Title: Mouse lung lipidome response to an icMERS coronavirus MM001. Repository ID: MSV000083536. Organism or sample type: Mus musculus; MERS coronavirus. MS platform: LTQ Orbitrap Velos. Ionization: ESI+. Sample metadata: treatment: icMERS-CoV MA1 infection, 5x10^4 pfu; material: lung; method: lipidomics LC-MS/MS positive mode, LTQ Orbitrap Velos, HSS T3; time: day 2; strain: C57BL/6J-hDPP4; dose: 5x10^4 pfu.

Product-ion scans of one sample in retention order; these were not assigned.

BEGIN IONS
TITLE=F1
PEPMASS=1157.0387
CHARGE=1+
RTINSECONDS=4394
577.655 8
596.706 15
670.802 10
694.006 8
855.922 17
901.127 10
1025.037 8
1044.246 22
1069.251 10
1095.502 14
1097.321 23
1101.237 15
1104.591 8
1111.493 11
1121.285 18
1124.740 10
1139.292 100
1140.135 15
END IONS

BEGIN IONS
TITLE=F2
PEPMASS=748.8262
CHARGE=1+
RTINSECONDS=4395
95.086 2
97.101 3
109.101 2
111.116 3
125.000 3
184.073 100
185.078 2
244.263 4
266.281 3
272.295 10
296.330 3
300.326 11
328.357 2
338.381 2
356.391 2
385.274 11
580.786 2
730.808 2
END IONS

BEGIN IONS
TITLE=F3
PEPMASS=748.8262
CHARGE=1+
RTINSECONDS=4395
184.146 28
300.328 8
338.404 5
356.405 4
364.285 94
385.341 36
426.470 4
496.398 4
607.603 9
650.728 7
688.774 4
690.633 4
702.974 4
704.700 3
713.835 4
730.734 90
731.839 100
732.639 4
END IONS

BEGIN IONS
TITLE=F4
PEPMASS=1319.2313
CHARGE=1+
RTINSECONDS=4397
355.410 28
605.834 21
611.920 18
668.753 18
680.707 49
696.304 21
708.964 100
709.757 20
710.756 58
717.866 27
734.949 20
736.869 98
854.693 23
1079.207 22
1259.596 35
1300.821 50
1301.583 32
1303.718 17
END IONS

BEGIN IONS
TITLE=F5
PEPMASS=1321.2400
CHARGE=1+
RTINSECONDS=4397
562.641 18
682.505 13
683.801 18
694.710 72
736.784 77
737.812 30
738.934 46
760.965 14
762.861 14
982.885 17
1049.061 13
1179.425 22
1180.136 17
1264.640 42
1272.963 16
1277.571 19
1302.915 72
1303.818 100
END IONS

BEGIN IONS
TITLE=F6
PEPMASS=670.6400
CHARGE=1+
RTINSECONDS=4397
106.948 24
123.905 20
140.128 19
164.044 24
253.173 23
286.941 20
322.090 20
421.699 20
435.830 23
464.307 19
477.112 20
505.886 23
552.382 29
553.610 100
556.049 21
END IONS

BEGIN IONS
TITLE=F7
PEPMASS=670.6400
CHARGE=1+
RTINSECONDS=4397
301.308 7
303.368 14
370.421 72
371.457 37
397.476 9
521.545 7
523.594 7
551.623 7
552.752 19
553.754 82
583.808 9
611.544 10
612.546 19
634.793 8
635.581 7
652.679 83
653.626 100
661.830 8
END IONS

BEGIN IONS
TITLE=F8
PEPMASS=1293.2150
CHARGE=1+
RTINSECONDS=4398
679.561 29
680.875 30
681.915 60
682.687 76
688.552 35
706.887 37
708.693 93
709.848 62
710.801 39
734.844 35
1041.892 28
1083.931 35
1181.492 32
1233.279 49
1248.503 27
1274.910 97
1275.660 100
1276.665 27
END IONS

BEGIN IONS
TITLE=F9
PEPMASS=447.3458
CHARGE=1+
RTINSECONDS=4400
85.105 18
141.102 62
148.985 5
167.142 1
287.696 2
289.124 100
307.192 28
END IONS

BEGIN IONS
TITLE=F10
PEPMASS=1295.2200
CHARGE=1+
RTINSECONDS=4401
501.253 10
570.847 15
638.871 9
668.334 17
680.936 17
708.516 26
713.034 12
729.839 11
736.815 17
746.619 13
890.037 15
1130.046 10
1211.518 17
1231.400 13
1235.158 16
1236.226 10
1250.399 16
1277.504 100
END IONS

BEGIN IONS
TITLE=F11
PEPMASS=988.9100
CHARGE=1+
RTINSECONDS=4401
576.654 14
577.645 10
603.697 32
604.690 60
605.695 38
606.679 11
685.797 14
686.803 44
687.776 59
688.772 81
689.758 76
690.780 29
691.797 24
714.798 28
715.799 24
954.051 11
971.121 49
972.061 100
END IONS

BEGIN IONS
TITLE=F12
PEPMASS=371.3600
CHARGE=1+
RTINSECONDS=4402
135.126 50
136.070 58
148.131 62
162.159 68
163.161 52
190.198 54
204.210 63
216.253 75
234.279 85
244.273 100
245.267 84
258.286 52
259.282 80
260.303 56
261.284 81
275.319 66
288.348 63
289.354 88
END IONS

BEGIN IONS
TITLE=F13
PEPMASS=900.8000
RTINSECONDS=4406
339.355 1
551.595 2
575.648 1
577.657 5
578.714 1
579.665 8
599.629 11
600.852 4
601.648 100
602.701 3
603.642 46
605.647 3
627.631 8
629.705 1
865.934 8
883.232 5
883.898 78
884.600 3
END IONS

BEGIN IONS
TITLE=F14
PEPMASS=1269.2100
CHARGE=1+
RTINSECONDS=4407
658.731 16
666.891 12
682.819 21
694.984 12
708.822 35
803.276 43
804.728 17
973.648 13
1037.741 16
1138.221 21
1181.087 12
1195.541 13
1208.831 16
1215.408 21
1223.222 21
1251.323 100
1252.389 19
1260.166 13
END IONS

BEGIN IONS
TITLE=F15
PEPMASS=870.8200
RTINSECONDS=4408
184.137 4
287.338 1
523.661 1
549.631 12
551.676 3
571.578 6
573.619 25
575.588 22
577.583 2
597.580 21
599.628 19
601.663 2
813.063 1
835.822 8
852.376 2
853.790 100
854.924 1
END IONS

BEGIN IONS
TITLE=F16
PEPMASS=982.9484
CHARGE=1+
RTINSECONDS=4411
599.676 6
601.788 5
627.773 5
633.781 7
655.763 5
659.881 5
661.846 21
681.782 13
683.813 16
685.760 11
709.746 7
924.106 6
925.195 8
947.423 5
964.250 14
965.191 44
966.039 100
967.026 6
END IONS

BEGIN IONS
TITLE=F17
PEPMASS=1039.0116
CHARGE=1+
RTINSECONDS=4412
315.290 2
627.651 9
629.698 3
655.753 16
661.788 3
683.715 2
687.861 2
689.762 18
690.819 2
711.797 2
715.869 7
737.826 20
739.750 9
741.844 4
765.784 8
1004.049 5
1022.016 100
1022.807 3
END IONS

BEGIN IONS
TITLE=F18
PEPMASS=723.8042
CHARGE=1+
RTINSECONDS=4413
91.979 79
95.086 90
120.007 70
133.086 99
247.170 87
361.276 97
449.488 67
606.657 100
701.698 82
END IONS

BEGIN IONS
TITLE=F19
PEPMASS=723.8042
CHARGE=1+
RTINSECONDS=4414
364.292 80
369.438 4
583.604 4
597.764 5
606.912 19
625.720 5
629.481 4
647.632 5
649.765 4
663.622 6
664.783 5
665.728 10
679.657 4
687.893 4
688.810 4
705.698 42
706.733 100
707.800 11
END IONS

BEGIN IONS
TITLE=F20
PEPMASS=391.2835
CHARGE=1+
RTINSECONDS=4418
113.124 39
149.049 97
167.068 20
261.191 15
279.173 100
373.364 2
END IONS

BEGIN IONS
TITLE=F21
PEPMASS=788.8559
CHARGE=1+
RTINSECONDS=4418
109.101 1
125.000 2
184.073 94
185.077 4
788.859 100
END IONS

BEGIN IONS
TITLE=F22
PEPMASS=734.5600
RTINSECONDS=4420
184.060 100
184.865 5
308.342 1
450.306 2
478.474 1
496.430 1
580.841 1
664.901 1
674.753 2
676.770 1
715.770 4
716.867 11
717.873 32
END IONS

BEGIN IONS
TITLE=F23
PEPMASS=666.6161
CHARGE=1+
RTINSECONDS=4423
311.294 100
343.133 11
352.394 47
353.397 60
356.389 11
357.393 11
496.268 10
497.270 29
498.276 29
554.345 12
647.725 53
END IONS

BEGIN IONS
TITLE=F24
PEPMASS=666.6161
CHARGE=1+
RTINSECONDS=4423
311.335 37
369.434 100
551.743 11
554.516 19
608.631 18
609.569 33
610.653 87
631.741 12
647.953 19
648.732 95
649.684 87
END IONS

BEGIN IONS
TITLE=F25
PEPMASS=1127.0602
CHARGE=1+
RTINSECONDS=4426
271.070 4
341.307 5
353.309 4
435.486 4
491.552 6
545.474 7
551.694 5
755.909 6
944.098 5
946.414 4
1014.419 22
1028.661 9
1067.134 18
1091.194 8
1109.198 60
1110.146 100
1111.543 8
1118.379 4
END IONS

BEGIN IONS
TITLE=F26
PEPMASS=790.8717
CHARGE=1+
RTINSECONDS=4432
125.000 1
184.073 42
185.077 4
186.077 1
300.326 2
534.600 3
592.675 3
772.859 2
790.874 100
END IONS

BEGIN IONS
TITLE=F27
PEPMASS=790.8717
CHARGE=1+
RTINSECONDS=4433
184.143 11
491.584 5
519.600 5
592.850 45
605.689 11
649.625 9
730.716 4
754.589 4
755.871 5
772.841 41
773.966 100
END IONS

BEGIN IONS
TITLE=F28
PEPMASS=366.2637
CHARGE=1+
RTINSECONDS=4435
110.859 6
254.316 9
264.892 6
277.308 7
284.355 10
306.346 27
307.234 9
308.362 15
309.239 36
311.326 6
321.928 8
323.375 7
324.333 17
330.381 10
338.317 7
348.413 100
349.370 94
350.420 10
END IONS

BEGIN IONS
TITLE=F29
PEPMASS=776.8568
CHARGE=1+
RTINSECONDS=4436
184.077 4
356.431 4
385.371 3
390.156 2
392.328 13
580.790 2
591.569 2
758.901 24
759.931 100
760.689 2
END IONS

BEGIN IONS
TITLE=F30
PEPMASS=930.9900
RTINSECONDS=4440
575.586 4
577.750 4
601.650 13
602.737 5
603.678 49
605.672 12
607.690 6
628.731 5
629.693 39
630.714 9
631.688 85
632.818 3
633.700 23
657.708 13
818.033 7
896.032 19
913.142 17
914.009 100
END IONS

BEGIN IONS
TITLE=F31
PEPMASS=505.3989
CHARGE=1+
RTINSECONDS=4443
91.068 37
97.100 46
109.101 100
156.995 43
158.969 46
228.145 50
255.732 41
289.816 49
373.318 46
486.211 45
END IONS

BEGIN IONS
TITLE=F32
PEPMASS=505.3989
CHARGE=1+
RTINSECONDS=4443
183.138 5
253.244 6
281.184 8
283.110 5
364.447 5
365.449 5
381.373 5
405.455 7
429.362 9
441.411 7
445.436 17
446.657 4
447.388 18
455.730 5
463.412 7
487.526 100
488.448 25
496.955 18
END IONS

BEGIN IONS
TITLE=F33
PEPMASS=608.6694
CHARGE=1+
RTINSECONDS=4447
590.829 100
591.840 76
END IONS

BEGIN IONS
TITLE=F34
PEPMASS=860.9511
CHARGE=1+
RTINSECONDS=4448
184.093 3
197.198 2
561.696 10
563.640 13
575.701 11
577.718 4
578.772 7
587.701 9
589.667 6
601.832 7
603.786 7
604.767 6
675.874 2
824.841 2
825.999 3
842.160 4
843.227 42
844.050 100
END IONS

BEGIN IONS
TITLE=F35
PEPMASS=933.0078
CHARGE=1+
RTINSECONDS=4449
575.737 8
577.685 16
602.852 3
603.695 26
604.694 6
605.727 51
606.651 3
630.804 5
631.749 58
632.764 15
633.736 89
635.835 18
659.771 24
661.790 8
880.216 6
898.061 24
915.042 17
916.084 100
END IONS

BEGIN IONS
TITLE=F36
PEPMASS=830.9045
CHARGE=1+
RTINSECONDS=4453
95.086 2
104.107 1
109.101 2
111.117 1
123.118 2
124.999 3
167.993 2
184.073 100
185.076 1
199.966 1
END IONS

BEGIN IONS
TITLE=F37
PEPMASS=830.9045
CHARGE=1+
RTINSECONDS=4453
184.045 59
185.033 5
534.769 4
573.624 5
574.590 15
576.671 5
591.011 4
689.803 19
732.924 26
771.842 4
772.853 9
788.050 4
795.291 8
796.051 22
812.973 100
814.015 68
END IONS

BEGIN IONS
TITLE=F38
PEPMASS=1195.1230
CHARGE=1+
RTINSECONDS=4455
297.270 6
393.388 8
395.440 7
407.402 8
415.445 7
531.575 7
557.595 7
755.852 10
892.004 8
960.260 7
1022.075 7
1082.393 10
1117.104 6
1135.368 10
1159.387 9
1167.542 8
1177.644 60
1178.417 100
END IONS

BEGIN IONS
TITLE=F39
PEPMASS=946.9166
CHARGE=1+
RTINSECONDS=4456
563.739 14
601.681 45
603.754 7
619.715 12
623.650 5
625.638 27
627.782 5
645.868 5
647.675 42
649.717 11
673.779 34
675.612 7
833.151 19
834.164 5
883.982 5
912.004 11
928.935 21
929.996 100
END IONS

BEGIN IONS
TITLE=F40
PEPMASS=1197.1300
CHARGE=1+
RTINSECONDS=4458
328.374 5
347.993 5
449.516 5
478.723 5
507.576 4
709.955 4
715.034 5
751.916 7
754.682 4
783.964 5
819.311 8
893.096 5
940.971 7
1043.261 4
1098.193 4
1137.358 5
1179.603 30
1180.286 100
END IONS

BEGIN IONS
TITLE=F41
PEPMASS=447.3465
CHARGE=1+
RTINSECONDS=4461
85.110 21
99.118 15
141.122 67
149.063 5
167.036 2
287.876 4
289.150 100
289.959 1
307.197 30
429.482 1
END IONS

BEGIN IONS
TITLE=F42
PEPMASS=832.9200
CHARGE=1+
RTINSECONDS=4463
94.071 1
95.086 2
109.102 2
111.118 2
125.000 2
184.073 100
185.077 5
186.077 2
243.989 1
261.227 1
282.322 1
337.142 1
356.393 1
429.973 1
466.857 1
580.589 1
684.509 1
757.269 1
END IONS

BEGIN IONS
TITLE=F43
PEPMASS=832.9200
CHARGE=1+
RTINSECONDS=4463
184.069 27
281.072 6
355.182 27
356.267 11
429.195 5
503.366 7
550.623 6
561.676 10
575.674 8
576.647 6
772.936 7
773.736 7
787.136 5
796.906 5
797.909 11
814.975 56
815.965 100
816.655 6
END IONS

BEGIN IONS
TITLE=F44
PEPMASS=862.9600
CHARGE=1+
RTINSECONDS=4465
549.712 3
551.673 2
561.687 3
563.608 41
564.342 3
565.626 21
575.617 24
577.634 23
578.386 2
589.620 37
591.716 11
603.688 14
605.718 4
606.769 3
802.558 2
827.886 4
844.870 24
845.990 100
END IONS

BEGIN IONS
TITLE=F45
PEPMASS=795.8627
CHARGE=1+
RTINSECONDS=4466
109.101 1
123.117 1
132.138 15
184.073 1
352.394 15
356.388 2
646.722 7
664.733 100
END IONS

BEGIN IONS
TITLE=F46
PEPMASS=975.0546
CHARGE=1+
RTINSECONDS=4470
603.786 4
627.697 5
629.733 6
651.664 3
653.759 10
673.701 3
675.795 9
677.779 7
703.843 4
899.183 3
900.101 4
914.963 5
922.179 13
939.421 5
940.154 60
956.582 11
957.414 30
958.232 100
END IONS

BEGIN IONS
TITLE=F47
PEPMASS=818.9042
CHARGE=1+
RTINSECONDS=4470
122.026 1
125.000 2
184.073 43
185.077 2
296.331 1
300.328 1
500.881 1
506.567 2
534.601 1
562.381 1
562.628 6
590.664 2
800.892 3
818.900 100
END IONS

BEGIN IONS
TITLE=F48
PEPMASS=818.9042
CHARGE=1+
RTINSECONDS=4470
184.080 31
521.542 15
545.579 7
547.670 20
573.562 11
575.663 8
800.922 42
801.983 100
END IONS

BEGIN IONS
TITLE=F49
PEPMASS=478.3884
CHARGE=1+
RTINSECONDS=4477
152.161 5
337.321 16
391.395 13
402.359 7
406.468 5
418.233 22
419.300 12
420.367 14
421.405 5
422.479 4
425.359 4
433.439 4
437.260 5
442.529 8
443.435 25
459.664 16
460.418 100
461.337 77
END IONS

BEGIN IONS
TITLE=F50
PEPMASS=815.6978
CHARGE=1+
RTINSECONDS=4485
184.080 100
185.140 5
755.781 2
757.477 1
772.110 1
780.006 2
797.229 4
797.886 34
798.905 3
END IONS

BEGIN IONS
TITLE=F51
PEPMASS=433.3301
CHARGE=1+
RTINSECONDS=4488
95.086 3
97.101 2
98.984 100
109.101 4
123.117 3
135.118 2
135.142 2
149.023 25
151.113 2
169.998 2
186.996 2
241.749 2
358.019 2
384.474 2
387.792 2
412.001 2
429.913 2
433.334 4
END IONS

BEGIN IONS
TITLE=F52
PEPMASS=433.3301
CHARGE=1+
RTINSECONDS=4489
99.120 21
127.045 61
141.107 66
149.027 16
211.052 10
274.021 6
275.179 94
289.155 100
293.330 35
307.310 30
318.977 8
321.017 60
321.928 8
322.966 53
373.359 10
375.381 9
415.330 57
416.318 27
END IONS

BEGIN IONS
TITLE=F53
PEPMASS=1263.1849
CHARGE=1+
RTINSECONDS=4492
287.160 3
558.092 3
560.689 3
613.871 3
625.643 3
682.048 5
737.382 3
887.004 4
961.130 3
996.909 3
1023.226 3
1091.161 6
1097.300 4
1109.250 5
1204.426 6
1245.436 3
1246.472 19
1247.366 100
END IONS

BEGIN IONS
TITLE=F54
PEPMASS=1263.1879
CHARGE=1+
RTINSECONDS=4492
327.321 4
339.403 5
393.417 4
409.374 5
483.569 3
545.652 4
667.786 3
681.807 4
749.874 5
755.817 3
817.986 4
892.214 3
954.118 4
1022.275 5
1090.217 8
1096.356 4
1227.329 3
1246.198 100
END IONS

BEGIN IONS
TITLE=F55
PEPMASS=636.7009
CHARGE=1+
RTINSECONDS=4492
618.847 100
619.862 58
END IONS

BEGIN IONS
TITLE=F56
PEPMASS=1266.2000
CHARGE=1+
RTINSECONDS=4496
416.453 5
449.807 5
547.557 3
587.851 4
616.012 5
822.002 6
905.960 5
907.128 4
934.112 4
957.138 6
1092.402 3
1093.263 5
1167.372 3
1168.470 5
1191.729 4
1230.675 4
1248.473 28
1249.375 100
END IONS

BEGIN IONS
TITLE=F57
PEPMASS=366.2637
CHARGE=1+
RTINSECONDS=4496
97.078 5
137.167 4
164.202 7
183.177 4
254.309 8
263.262 7
265.327 3
279.226 7
306.246 16
309.132 37
320.322 8
323.273 4
324.373 10
330.299 9
331.337 16
340.230 4
348.343 100
349.327 63
END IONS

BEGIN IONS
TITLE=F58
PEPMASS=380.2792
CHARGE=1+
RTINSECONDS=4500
196.018 4
197.130 7
292.328 3
304.204 4
319.275 5
320.282 23
321.315 11
322.402 7
324.358 5
335.262 10
336.211 3
337.130 3
338.266 4
344.402 6
345.313 10
362.343 100
363.273 61
364.304 5
END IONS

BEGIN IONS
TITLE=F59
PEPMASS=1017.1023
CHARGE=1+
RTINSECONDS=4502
620.738 6
715.543 6
717.786 12
745.939 9
790.279 8
827.896 6
906.885 7
943.011 8
957.015 14
959.281 9
961.112 7
973.109 7
980.968 10
982.195 43
985.540 7
987.306 11
999.288 100
1000.228 89
END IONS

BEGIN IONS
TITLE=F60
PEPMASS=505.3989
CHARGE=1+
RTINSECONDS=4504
283.164 9
362.679 4
367.286 4
411.172 5
429.291 7
431.400 5
445.403 10
446.203 6
447.378 9
452.422 4
461.129 5
462.501 4
469.558 8
470.348 11
487.516 100
488.449 23
497.130 11
497.748 5
END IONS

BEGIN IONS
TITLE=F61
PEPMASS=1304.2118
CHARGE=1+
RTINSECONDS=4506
530.649 16
665.598 11
695.771 29
722.423 12
785.918 11
853.921 12
1069.117 17
1150.317 14
1194.182 10
1218.873 12
1229.473 11
1246.440 21
1248.470 30
1260.625 11
1264.325 11
1287.842 28
1288.516 100
1289.520 22
END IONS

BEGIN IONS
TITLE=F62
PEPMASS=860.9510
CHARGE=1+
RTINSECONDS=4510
184.070 6
561.590 5
563.690 6
573.696 3
575.672 6
577.676 3
578.614 3
587.656 5
589.658 4
601.677 5
603.874 4
604.706 4
675.819 3
800.807 2
814.956 2
825.984 2
843.021 18
844.010 100
END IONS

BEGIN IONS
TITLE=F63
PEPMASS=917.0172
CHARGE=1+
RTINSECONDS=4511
601.584 5
602.901 2
603.676 11
615.765 2
617.763 18
619.718 6
818.072 3
819.108 9
856.912 3
857.667 4
858.950 4
864.120 2
881.045 3
881.987 11
898.374 6
899.187 43
900.098 100
900.998 3
END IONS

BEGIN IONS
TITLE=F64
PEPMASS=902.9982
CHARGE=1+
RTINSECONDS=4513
575.680 1
577.692 1
601.635 19
602.776 7
603.673 100
604.668 2
605.673 15
629.703 3
867.868 3
885.373 9
886.033 47
END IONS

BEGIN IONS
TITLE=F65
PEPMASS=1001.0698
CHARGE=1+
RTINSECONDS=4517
655.775 5
703.770 4
888.249 19
888.984 4
904.395 4
923.021 4
927.209 18
940.946 11
941.805 4
942.932 4
948.344 7
951.522 3
956.853 5
965.414 18
966.226 100
969.107 6
983.303 74
984.214 51
END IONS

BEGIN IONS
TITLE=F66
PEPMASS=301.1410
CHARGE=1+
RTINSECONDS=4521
91.859 1
102.944 1
130.961 1
232.840 1
240.232 3
245.081 1
252.955 1
277.825 1
282.316 2
283.200 1
301.141 100
END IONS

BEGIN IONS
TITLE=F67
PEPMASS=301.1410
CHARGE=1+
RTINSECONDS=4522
133.044 8
147.130 7
155.194 7
173.177 7
177.180 5
178.210 5
202.089 8
210.167 4
232.189 7
241.255 24
245.217 11
255.313 10
258.136 8
259.245 12
273.279 10
283.305 100
284.273 26
286.167 5
END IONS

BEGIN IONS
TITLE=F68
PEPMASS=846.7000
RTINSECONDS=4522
184.099 86
478.572 2
523.814 3
547.597 48
548.614 3
549.617 68
551.667 15
573.635 95
575.667 100
577.712 7
601.661 39
603.752 6
608.703 2
661.865 9
786.811 2
811.915 13
829.048 17
829.911 93
END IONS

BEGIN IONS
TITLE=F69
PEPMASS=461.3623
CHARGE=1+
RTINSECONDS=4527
85.108 38
99.097 45
113.087 7
141.079 82
149.042 9
155.145 61
289.166 100
301.719 4
303.118 100
307.195 44
321.223 37
387.328 7
401.314 9
403.346 7
405.262 8
419.307 4
443.394 45
444.341 9
END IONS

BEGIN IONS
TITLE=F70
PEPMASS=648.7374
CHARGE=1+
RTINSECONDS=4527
647.726 3
648.268 1
648.318 1
648.367 1
648.419 1
648.467 1
648.518 1
648.568 1
648.740 100
648.966 1
649.018 1
649.066 1
END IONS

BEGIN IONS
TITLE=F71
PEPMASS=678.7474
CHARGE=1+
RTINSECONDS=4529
323.389 6
328.336 2
358.158 6
394.479 2
482.671 7
506.597 2
524.750 12
566.565 2
573.618 3
604.731 2
618.570 3
620.667 3
622.729 2
642.609 4
643.640 3
660.677 38
661.607 100
662.628 3
END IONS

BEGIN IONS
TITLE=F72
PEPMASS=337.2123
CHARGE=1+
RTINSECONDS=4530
123.151 8
155.104 4
183.197 5
207.231 4
221.178 6
237.113 7
249.301 10
263.184 9
277.245 41
278.218 7
279.200 11
291.298 8
295.301 17
301.252 10
305.273 8
309.343 6
319.274 100
320.226 23
END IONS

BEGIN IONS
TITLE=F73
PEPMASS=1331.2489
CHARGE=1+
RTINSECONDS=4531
381.385 3
395.440 3
557.863 3
618.687 4
710.320 4
791.186 3
887.019 4
955.198 3
961.519 4
1029.154 4
1105.397 3
1159.363 5
1165.360 5
1233.236 4
1272.644 3
1288.704 3
1315.357 100
1316.199 7
END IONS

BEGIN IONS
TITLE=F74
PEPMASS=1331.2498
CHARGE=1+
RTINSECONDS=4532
367.428 5
421.465 8
517.671 8
545.710 5
619.776 7
685.880 5
763.909 4
818.065 4
850.000 5
886.023 5
954.077 4
1022.422 4
1028.206 4
1164.234 4
1218.363 5
1232.529 5
1313.461 12
1314.482 100
END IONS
